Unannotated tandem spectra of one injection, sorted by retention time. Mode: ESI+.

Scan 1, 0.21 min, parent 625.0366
[331.9545, 248];
[393.9686, 390];
[413.9769, 333];
[415.9738, 280];
[455.9872, 462];
[475.9934, 384];
[477.9896, 568];
[540.0062, 1553];
[541.0078, 386];
[558.0172, 545];
[622.0286, 10000];
[623.0312, 3521]

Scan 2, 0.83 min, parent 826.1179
[146.0608, 249];
[188.0702, 2883];
[189.0734, 288];
[205.0966, 703];
[540.0057, 252];
[622.0281, 10000];
[623.0314, 1332]

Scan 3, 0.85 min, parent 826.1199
[146.0594, 251];
[188.0702, 2778];
[189.0724, 388];
[205.0963, 786];
[622.0285, 10000];
[623.0316, 1362];
[624.0359, 223]

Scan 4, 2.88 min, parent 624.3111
[393.9704, 292];
[413.9774, 212];
[455.9873, 316];
[475.9936, 307];
[477.9887, 524];
[540.0051, 1387];
[558.0176, 488];
[622.0287, 10000]

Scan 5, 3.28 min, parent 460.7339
[116.0722, 1195];
[120.0817, 10000];
[129.1030, 3079];
[130.0871, 1868];
[144.0678, 1145];
[148.1151, 1123];
[159.0949, 3213];
[204.1137, 1467];
[218.1553, 1123];
[249.1593, 1095];
[256.1399, 3286];
[257.1471, 1223];
[271.0918, 1613];
[274.1185, 1256];
[284.1452, 2223];
[329.1812, 1868];
[412.2056, 2457];
[459.2106, 1801]

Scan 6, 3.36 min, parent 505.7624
[103.0552, 664];
[120.0810, 10000];
[121.0829, 860];
[129.1008, 455];
[130.0882, 382];
[147.1142, 1151];
[199.1067, 1691];
[215.1385, 1454];
[227.1021, 742];
[249.1232, 1130];
[258.1428, 1322];
[267.1481, 1512];
[276.1537, 976];
[277.1154, 562];
[295.1435, 766];
[373.2073, 4121];
[374.2119, 637];
[474.2522, 522]

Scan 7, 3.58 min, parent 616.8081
[84.0468, 4905];
[86.0986, 7852];
[120.0800, 9917];
[136.0734, 4792];
[161.0693, 4353];
[197.1268, 10000];
[201.1271, 8843];
[229.0976, 4629];
[273.1163, 4739];
[297.1232, 4160];
[401.1867, 4546];
[410.7123, 5122];
[418.1126, 6226];
[456.2320, 4683];
[477.9891, 5122];
[486.1437, 6255];
[540.0019, 9531];
[561.2800, 5181]

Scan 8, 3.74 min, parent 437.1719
[110.0712, 702];
[136.0754, 252];
[306.0470, 352];
[316.0557, 249];
[334.0707, 421];
[345.0854, 241];
[348.0838, 240];
[349.0685, 550];
[350.0947, 255];
[363.0744, 248];
[366.0956, 453];
[367.0757, 241];
[368.0805, 286];
[378.0959, 10000];
[379.1045, 2417];
[420.1423, 2737];
[421.1463, 745];
[437.1711, 371]

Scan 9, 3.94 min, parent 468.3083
[91.0585, 933];
[110.0724, 4487];
[121.0400, 1257];
[125.1685, 616];
[156.0765, 6333];
[157.0774, 1353];
[179.1513, 894];
[186.1008, 676];
[226.1207, 720];
[345.1798, 2216];
[354.1995, 928];
[404.2654, 789];
[421.2876, 1175];
[422.2993, 4163];
[424.3044, 876];
[451.2895, 742];
[466.2923, 4099];
[468.3045, 10000]

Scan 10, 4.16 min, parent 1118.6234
[169.1341, 1265];
[201.1297, 827];
[227.1790, 940];
[248.1168, 1128];
[326.2430, 2289];
[327.2465, 822];
[376.2183, 1560];
[425.3092, 1575];
[447.2801, 860];
[475.2850, 860];
[531.2548, 10000];
[532.2629, 3022];
[588.3711, 2200];
[694.3243, 3867];
[695.3147, 1321];
[972.5543, 1156];
[1116.4506, 860];
[1118.6262, 3115]

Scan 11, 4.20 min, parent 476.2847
[98.0602, 471];
[113.1024, 429];
[126.0573, 2793];
[128.0714, 468];
[136.0735, 789];
[139.1121, 637];
[144.0669, 1843];
[166.1255, 384];
[167.1067, 405];
[172.0606, 1215];
[173.1143, 408];
[190.0693, 10000];
[193.1206, 610];
[245.0934, 375];
[290.1580, 530];
[324.1630, 405];
[362.1836, 804];
[369.1805, 506]

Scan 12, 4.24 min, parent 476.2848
[126.0550, 2622];
[144.0626, 1554];
[145.1031, 759];
[150.0788, 574];
[172.0622, 1675];
[173.0611, 482];
[173.1233, 501];
[174.1387, 584];
[175.1127, 574];
[183.0985, 1528];
[184.1067, 507];
[187.1110, 510];
[187.1391, 456];
[190.0710, 10000];
[211.1326, 1624];
[333.1984, 679];
[344.1683, 431];
[476.2837, 877]

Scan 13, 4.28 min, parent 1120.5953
[169.1318, 2979];
[173.1276, 1213];
[197.1273, 5693];
[201.1218, 1302];
[215.1442, 1078];
[219.1329, 3000];
[220.1332, 1041];
[244.1293, 602];
[298.1738, 3020];
[324.1374, 629];
[380.1646, 617];
[397.2423, 981];
[398.2456, 610];
[399.1948, 617];
[415.2535, 10000];
[416.2556, 3567];
[1053.5487, 677];
[1118.0804, 715]

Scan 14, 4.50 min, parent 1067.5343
[129.1004, 2822];
[136.0777, 2393];
[171.1143, 3218];
[197.1271, 2419];
[203.1390, 3835];
[252.1340, 3782];
[296.1922, 4893];
[302.2027, 2527];
[323.2091, 5898];
[351.2037, 10000];
[498.3230, 3879];
[562.7827, 4248];
[563.2905, 2839];
[700.2650, 3521];
[799.3381, 3926];
[912.4226, 4309];
[1011.4932, 6157];
[1012.4930, 3953]

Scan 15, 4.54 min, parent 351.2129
[93.0750, 670];
[94.0743, 715];
[123.1119, 690];
[131.0880, 895];
[143.0750, 1115];
[147.0827, 1025];
[155.0866, 1372];
[159.1143, 1011];
[181.1065, 928];
[195.1014, 1192];
[201.9624, 728];
[207.0805, 670];
[216.1640, 734];
[258.0559, 831];
[271.2388, 690];
[281.1922, 741];
[349.2005, 1508];
[351.2142, 10000]

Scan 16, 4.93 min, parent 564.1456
[446.1192, 382];
[447.1198, 235];
[503.1328, 352];
[505.1308, 5879];
[506.1348, 2319];
[507.1374, 392];
[562.1497, 801];
[564.1442, 10000]

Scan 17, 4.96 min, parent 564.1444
[243.0462, 114];
[355.2620, 111];
[373.2689, 196];
[445.1133, 107];
[446.1169, 627];
[447.1201, 171];
[463.2196, 132];
[473.3316, 111];
[503.1402, 348];
[504.1368, 354];
[505.1316, 5298];
[506.1355, 1798];
[507.1340, 427];
[561.3425, 184];
[562.1501, 441];
[564.1429, 10000]

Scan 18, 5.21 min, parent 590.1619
[472.1344, 326];
[529.1528, 321];
[530.1547, 98];
[531.1467, 4424];
[532.1486, 1438];
[533.1525, 287];
[588.1661, 570];
[590.1590, 10000]

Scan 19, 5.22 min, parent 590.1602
[472.1348, 407];
[529.1494, 329];
[530.1527, 149];
[531.1465, 5537];
[532.1492, 1781];
[533.1526, 361];
[588.1650, 619];
[590.1598, 10000]

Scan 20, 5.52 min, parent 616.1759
[498.1488, 244];
[499.1539, 97];
[555.1682, 211];
[556.1731, 97];
[557.1625, 3789];
[558.1648, 1315];
[559.1682, 266];
[614.1803, 569];
[616.1754, 10000]

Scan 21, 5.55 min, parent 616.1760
[498.1488, 333];
[499.1538, 96];
[555.1671, 319];
[556.1700, 125];
[557.1622, 4639];
[558.1653, 1621];
[559.1674, 315];
[614.1807, 580];
[616.1754, 10000]

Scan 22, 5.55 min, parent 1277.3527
[498.1497, 398];
[571.1774, 2054];
[572.1804, 764];
[597.1577, 414];
[613.1730, 512];
[614.1825, 276];
[615.1675, 10000];
[616.1721, 4702];
[617.1783, 1501];
[1229.3561, 734];
[1230.3527, 635];
[1231.3463, 6641];
[1232.3467, 5210];
[1233.3521, 2150];
[1234.3502, 447]

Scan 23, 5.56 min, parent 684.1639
[498.1466, 1392];
[499.1484, 635];
[500.1568, 672];
[521.1389, 7964];
[522.1429, 2764];
[539.1476, 1846];
[579.1401, 1620];
[594.1696, 5854];
[595.1714, 1991];
[612.1773, 2128];
[613.1810, 614];
[616.1790, 531];
[626.1617, 1820];
[638.1594, 2739];
[639.1675, 1091];
[656.1661, 10000];
[657.1733, 4595];
[658.1751, 827]

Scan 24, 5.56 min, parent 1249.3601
[231.1309, 344];
[498.1505, 721];
[571.1776, 2213];
[572.1807, 921];
[597.1540, 442];
[613.1844, 556];
[614.1796, 534];
[615.1691, 10000];
[616.1741, 9438];
[617.1787, 3374];
[618.1813, 965];
[1229.3445, 963];
[1230.3530, 731];
[1231.3450, 7588];
[1232.3474, 5215];
[1233.3429, 2268];
[1234.3511, 475];
[1249.3512, 438]

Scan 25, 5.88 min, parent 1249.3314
[86.0980, 1252];
[130.0666, 1316];
[136.0775, 1069];
[168.0648, 1005];
[186.0842, 900];
[187.1062, 10000];
[188.1100, 1044];
[201.1189, 925];
[246.0965, 1059];
[256.1361, 1113];
[298.1393, 1429];
[316.1484, 2039];
[357.1902, 1010];
[447.1765, 920];
[485.2359, 1450];
[486.2451, 950];
[1143.9548, 1113];
[1187.2854, 895]

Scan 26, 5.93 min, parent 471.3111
[104.1058, 2053];
[119.0870, 1149];
[124.9988, 984];
[145.1020, 1243];
[147.1176, 1909];
[149.0958, 1312];
[163.1458, 1343];
[183.1139, 1527];
[184.0725, 10000];
[185.0745, 1064];
[185.1322, 2262];
[187.1461, 1611];
[199.1487, 1611];
[229.1187, 1089];
[285.2412, 1472];
[341.2401, 1388];
[453.2961, 2188];
[468.3083, 1854]

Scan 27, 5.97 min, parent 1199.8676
[413.2639, 391];
[415.2809, 10000];
[416.2847, 2479];
[417.2871, 321];
[433.2919, 2781];
[434.2947, 616];
[807.5732, 1787];
[808.5765, 911];
[809.5805, 238]

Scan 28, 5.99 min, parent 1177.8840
[339.2672, 780];
[357.2778, 10000];
[358.2804, 2561];
[359.2833, 410];
[375.2874, 1192];
[376.2867, 263];
[767.5800, 206];
[785.5914, 586];
[786.5925, 265]

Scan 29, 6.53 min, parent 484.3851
[85.0288, 2999];
[140.0663, 10000];
[141.1083, 2333];
[159.0867, 2980];
[166.0537, 2458];
[175.1471, 5042];
[182.0729, 2604];
[197.1154, 4584];
[207.1161, 2541];
[213.0203, 2292];
[231.0300, 4730];
[290.1473, 2750];
[314.9479, 2250];
[368.1745, 2708];
[421.3104, 2812];
[444.2033, 2188];
[452.2877, 2980];
[482.3340, 2980]

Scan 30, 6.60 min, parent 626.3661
[98.9865, 354];
[184.0386, 385];
[207.0049, 957];
[225.0128, 475];
[243.0275, 703];
[268.0580, 763];
[286.0665, 3914];
[292.2985, 10000];
[293.3022, 1741];
[310.3105, 1263];
[390.2754, 1637];
[391.2817, 519];
[534.3170, 4290];
[535.3190, 1267];
[541.0104, 563];
[542.0183, 324];
[623.0349, 5972];
[624.0317, 2330]

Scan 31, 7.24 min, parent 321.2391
[81.0712, 408];
[86.0971, 475];
[97.0657, 341];
[97.1040, 447];
[107.0531, 458];
[120.0894, 366];
[121.0635, 525];
[121.1028, 529];
[135.0785, 543];
[159.0299, 334];
[186.1747, 376];
[207.1720, 500];
[215.0930, 390];
[219.1288, 358];
[220.1314, 369];
[227.1265, 341];
[230.8688, 351];
[321.2382, 10000]

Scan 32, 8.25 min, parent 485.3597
[130.0637, 239];
[135.1185, 163];
[151.1457, 166];
[162.0227, 314];
[176.9819, 244];
[187.0355, 4370];
[188.0407, 451];
[197.1230, 193];
[272.0060, 212];
[319.2573, 230];
[331.1750, 165];
[467.3145, 854];
[468.3362, 286];
[470.3061, 252];
[471.0772, 161];
[479.2080, 175];
[483.3109, 808];
[485.3594, 10000]

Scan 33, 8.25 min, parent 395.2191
[131.0005, 1512];
[145.0149, 1420];
[148.9626, 3967];
[157.0152, 1765];
[158.9944, 1954];
[170.9967, 2489];
[173.0104, 3191];
[174.9894, 10000];
[177.0034, 3848];
[181.0529, 1654];
[185.0119, 1516];
[185.0467, 1810];
[189.0044, 8823];
[191.0008, 2549];
[193.0174, 1456];
[199.0267, 1770];
[203.0215, 3101];
[209.0838, 1479]

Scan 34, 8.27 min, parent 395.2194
[116.9717, 2202];
[149.0091, 2129];
[156.9794, 2233];
[158.9924, 2617];
[161.0094, 2487];
[163.0274, 1509];
[170.9953, 2075];
[173.0095, 1840];
[174.9898, 10000];
[175.9920, 1805];
[176.9848, 2913];
[177.0050, 4246];
[181.0517, 1906];
[185.0102, 3149];
[189.0041, 9878];
[191.0029, 3779];
[199.0257, 2549];
[203.0228, 1925]

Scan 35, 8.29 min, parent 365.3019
[134.9967, 955];
[140.9850, 2130];
[142.9983, 997];
[149.0091, 1395];
[151.0045, 1700];
[157.0105, 1842];
[161.0114, 966];
[163.0074, 992];
[164.9950, 897];
[169.0161, 1317];
[170.9911, 1559];
[173.0072, 1049];
[174.9900, 1527];
[181.0132, 1327];
[185.0098, 3069];
[189.0061, 1112];
[201.0209, 1002];
[365.3041, 10000]

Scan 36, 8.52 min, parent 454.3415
[112.9983, 502];
[120.0834, 1271];
[149.1295, 511];
[157.1035, 516];
[163.1448, 731];
[166.0885, 1208];
[169.0286, 1099];
[172.0459, 908];
[174.1021, 640];
[174.9860, 473];
[180.0797, 487];
[190.0554, 482];
[209.0297, 497];
[213.0916, 721];
[226.1065, 526];
[305.2836, 1758];
[409.1505, 487];
[454.3403, 10000]

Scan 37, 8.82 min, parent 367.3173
[101.0497, 556];
[109.0999, 511];
[111.1152, 471];
[119.0857, 720];
[133.0979, 443];
[152.0283, 584];
[163.1515, 573];
[175.1055, 539];
[177.1171, 488];
[187.1557, 431];
[201.1619, 868];
[215.1870, 488];
[231.2061, 431];
[281.1728, 528];
[291.0786, 471];
[320.1475, 522];
[365.1419, 460];
[367.3149, 10000]

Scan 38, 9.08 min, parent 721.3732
[101.0718, 2571];
[102.0737, 214];
[184.0761, 840];
[215.1378, 212];
[627.1625, 325];
[667.2046, 586];
[677.2292, 228];
[683.2310, 10000];
[684.2388, 2476];
[685.2378, 618]

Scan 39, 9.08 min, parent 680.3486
[223.0511, 788];
[271.2073, 928];
[279.1134, 1169];
[294.2761, 898];
[306.2769, 367];
[312.2852, 1046];
[335.1815, 481];
[453.1202, 532];
[509.1850, 2078];
[510.1958, 679];
[520.5060, 594];
[538.5184, 10000];
[539.5236, 4321];
[540.5268, 662];
[565.2518, 515];
[566.2499, 365];
[621.3107, 1115];
[643.2953, 884]

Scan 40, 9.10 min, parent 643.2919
[171.0790, 616];
[184.8900, 764];
[199.1376, 602];
[210.1206, 623];
[275.1998, 1190];
[295.0596, 742];
[317.2097, 798];
[344.2255, 623];
[443.2483, 742];
[477.8585, 630];
[486.3014, 750];
[509.2538, 595];
[548.6771, 805];
[600.4469, 616];
[624.5483, 637];
[640.4621, 630];
[641.4527, 1036];
[643.2964, 10000]

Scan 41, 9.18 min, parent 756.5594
[184.0710, 89];
[420.8041, 57];
[456.3229, 59];
[502.3365, 78];
[570.5263, 53];
[576.4947, 117];
[594.5096, 62];
[756.5580, 10000]

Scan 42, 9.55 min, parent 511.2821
[95.0861, 266];
[121.1004, 297];
[142.9380, 10000];
[147.1187, 456];
[149.1324, 381];
[160.9479, 1172];
[161.1337, 312];
[167.0134, 300];
[205.0941, 323];
[244.0991, 346];
[260.2505, 274];
[272.2570, 263];
[273.9271, 306];
[296.1960, 320];
[299.2706, 381];
[451.3342, 375];
[466.3456, 263];
[508.4155, 479]

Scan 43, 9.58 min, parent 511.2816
[95.0983, 461];
[109.1012, 359];
[137.1340, 392];
[142.9392, 10000];
[160.9500, 926];
[187.0228, 373];
[195.0668, 538];
[202.1272, 359];
[206.0947, 366];
[219.1640, 351];
[253.1738, 337];
[296.2116, 666];
[300.2282, 494];
[326.2444, 816];
[386.2692, 432];
[424.3416, 498];
[440.3245, 329];
[494.3613, 424]

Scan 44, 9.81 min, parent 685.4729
[237.2130, 426];
[273.1760, 780];
[287.1973, 773];
[369.2455, 543];
[379.2201, 471];
[381.2466, 654];
[382.2529, 837];
[413.2385, 3970];
[414.2358, 1096];
[415.2424, 426];
[443.2509, 1049];
[444.2540, 562];
[540.4351, 862];
[623.4655, 881];
[655.4604, 8818];
[656.4664, 2617];
[657.4673, 622];
[685.4728, 10000]

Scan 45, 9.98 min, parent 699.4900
[150.0166, 513];
[280.2737, 366];
[286.2100, 379];
[287.1928, 957];
[288.1956, 500];
[373.2839, 597];
[395.2624, 625];
[427.2565, 2859];
[428.2501, 823];
[457.2633, 1018];
[458.2645, 492];
[554.4531, 820];
[555.4566, 387];
[637.4860, 513];
[669.4783, 8604];
[670.4799, 2561];
[671.4742, 633];
[699.4895, 10000]

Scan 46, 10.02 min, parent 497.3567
[133.0242, 10000];
[136.0771, 962];
[162.9066, 593];
[164.0883, 685];
[210.1395, 547];
[270.1248, 520];
[359.1087, 560];
[409.3022, 745];
[410.3118, 553];
[494.5528, 672];
[497.3531, 8447]

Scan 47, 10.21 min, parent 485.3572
[133.0246, 9673];
[134.0243, 760];
[163.1118, 439];
[170.0974, 406];
[213.0142, 485];
[219.0470, 364];
[379.8057, 378];
[397.3047, 2366];
[485.3560, 10000]

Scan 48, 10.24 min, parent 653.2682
[110.1162, 601];
[115.0800, 660];
[119.0076, 983];
[145.0644, 648];
[175.1031, 583];
[216.9273, 601];
[217.1627, 730];
[233.1534, 589];
[275.1021, 565];
[485.3572, 10000];
[486.3617, 3223];
[487.3534, 1225];
[585.2844, 595];
[592.5399, 2532];
[593.5282, 1614];
[594.5335, 1019];
[617.4496, 2367];
[618.4641, 1025]

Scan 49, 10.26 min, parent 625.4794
[289.0011, 226];
[393.9733, 291];
[413.9780, 325];
[415.9774, 250];
[455.9838, 331];
[475.9948, 429];
[477.9868, 758];
[478.9935, 284];
[540.0062, 1564];
[541.0074, 511];
[558.0184, 282];
[622.0280, 10000];
[623.0314, 4397];
[625.4793, 4617]

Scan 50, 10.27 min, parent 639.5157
[95.0875, 426];
[107.0889, 416];
[149.1323, 610];
[175.1427, 347];
[243.1028, 444];
[245.2236, 329];
[289.2478, 433];
[292.3049, 534];
[333.2386, 440];
[335.2511, 648];
[353.2430, 326];
[356.3073, 354];
[381.3140, 360];
[383.7565, 395];
[572.7972, 322];
[598.2610, 371];
[599.2610, 482];
[639.5161, 10000]

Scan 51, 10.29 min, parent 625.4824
[125.9914, 275];
[291.9326, 204];
[329.9535, 231];
[331.9544, 276];
[393.9718, 543];
[413.9780, 230];
[415.9690, 344];
[455.9812, 319];
[475.9938, 310];
[477.9868, 506];
[478.9850, 330];
[540.0032, 1245];
[541.0088, 659];
[558.0165, 606];
[622.0275, 10000];
[623.0308, 5054];
[625.4783, 4150]

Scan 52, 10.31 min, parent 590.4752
[133.1071, 243];
[149.0945, 220];
[202.1294, 311];
[216.1902, 247];
[248.0808, 275];
[250.2655, 200];
[266.2869, 205];
[281.3160, 225];
[326.2686, 360];
[348.2537, 754];
[379.3700, 297];
[422.3657, 202];
[532.8264, 218];
[533.4606, 297];
[576.4373, 257];
[587.5333, 216];
[588.3428, 214];
[590.4754, 10000]

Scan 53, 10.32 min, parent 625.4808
[331.9502, 287];
[351.9600, 267];
[391.9695, 221];
[393.9726, 539];
[413.9738, 292];
[455.9804, 274];
[475.9982, 367];
[477.9934, 525];
[540.0089, 1107];
[541.0170, 487];
[558.0165, 299];
[559.0189, 318];
[622.0292, 10000];
[623.0278, 4634];
[625.4857, 993]

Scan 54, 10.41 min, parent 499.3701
[102.1254, 576];
[133.0228, 7593];
[134.0252, 893];
[147.0359, 1469];
[184.8914, 478];
[223.0904, 472];
[279.1519, 513];
[324.7853, 455];
[389.3379, 490];
[411.3129, 2322];
[412.3366, 680];
[451.3278, 455];
[497.4686, 443];
[499.3722, 10000]

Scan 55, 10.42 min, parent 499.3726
[133.0236, 7314];
[134.0282, 183];
[135.0294, 200];
[141.0889, 278];
[147.0717, 174];
[174.0558, 177];
[182.8729, 214];
[267.1738, 221];
[411.2630, 181];
[411.3212, 1411];
[412.3225, 248];
[412.4205, 164];
[413.3207, 242];
[491.9854, 166];
[499.3728, 10000]

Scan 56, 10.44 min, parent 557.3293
[119.0872, 260];
[133.0234, 2842];
[151.0354, 529];
[223.0662, 314];
[284.2895, 598];
[411.3183, 619];
[412.3200, 215];
[499.3737, 10000];
[500.3781, 2698];
[501.3722, 310];
[538.5192, 282];
[539.5269, 270];
[555.4877, 276]

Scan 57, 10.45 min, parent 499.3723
[109.1111, 237];
[133.0235, 8750];
[133.0581, 253];
[134.0320, 384];
[137.1724, 310];
[151.0356, 870];
[158.9682, 255];
[164.9185, 242];
[174.0440, 226];
[184.9027, 237];
[289.9941, 260];
[368.1531, 216];
[411.3201, 2749];
[412.3279, 376];
[415.0444, 205];
[429.3302, 224];
[456.3633, 205];
[499.3728, 10000]

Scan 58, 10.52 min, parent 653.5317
[180.1112, 324];
[183.1008, 410];
[208.1069, 472];
[253.1889, 374];
[353.2693, 609];
[367.3705, 308];
[385.2011, 355];
[586.5151, 1202];
[587.5264, 515];
[588.5311, 324];
[649.9891, 382];
[653.5308, 10000]

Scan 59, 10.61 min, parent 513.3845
[147.0379, 10000];
[147.0645, 440];
[148.0418, 515];
[173.1421, 374];
[204.9854, 356];
[221.8923, 348];
[228.1263, 383];
[267.1561, 466];
[270.2647, 378];
[277.1387, 532];
[356.2152, 370];
[369.1423, 444];
[411.3239, 1104];
[412.3291, 594];
[445.1484, 431];
[453.1703, 501];
[513.3891, 5576]

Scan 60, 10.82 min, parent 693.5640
[115.0329, 65];
[217.0398, 54];
[353.2661, 844];
[354.2702, 159];
[363.2938, 110];
[364.3025, 68];
[381.3022, 64];
[437.3396, 50];
[591.3762, 51];
[693.5625, 10000]

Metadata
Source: Mus musculus
MS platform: impact
Study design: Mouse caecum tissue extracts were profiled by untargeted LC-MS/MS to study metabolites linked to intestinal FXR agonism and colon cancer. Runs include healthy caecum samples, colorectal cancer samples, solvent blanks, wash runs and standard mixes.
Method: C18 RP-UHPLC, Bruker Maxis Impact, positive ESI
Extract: methanol-water (1:1)
Health: healthy
Material: caecum tissue
Study: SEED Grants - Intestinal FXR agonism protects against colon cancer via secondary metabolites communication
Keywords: SEED Grants, Mouse, GNPS, Metabolomics
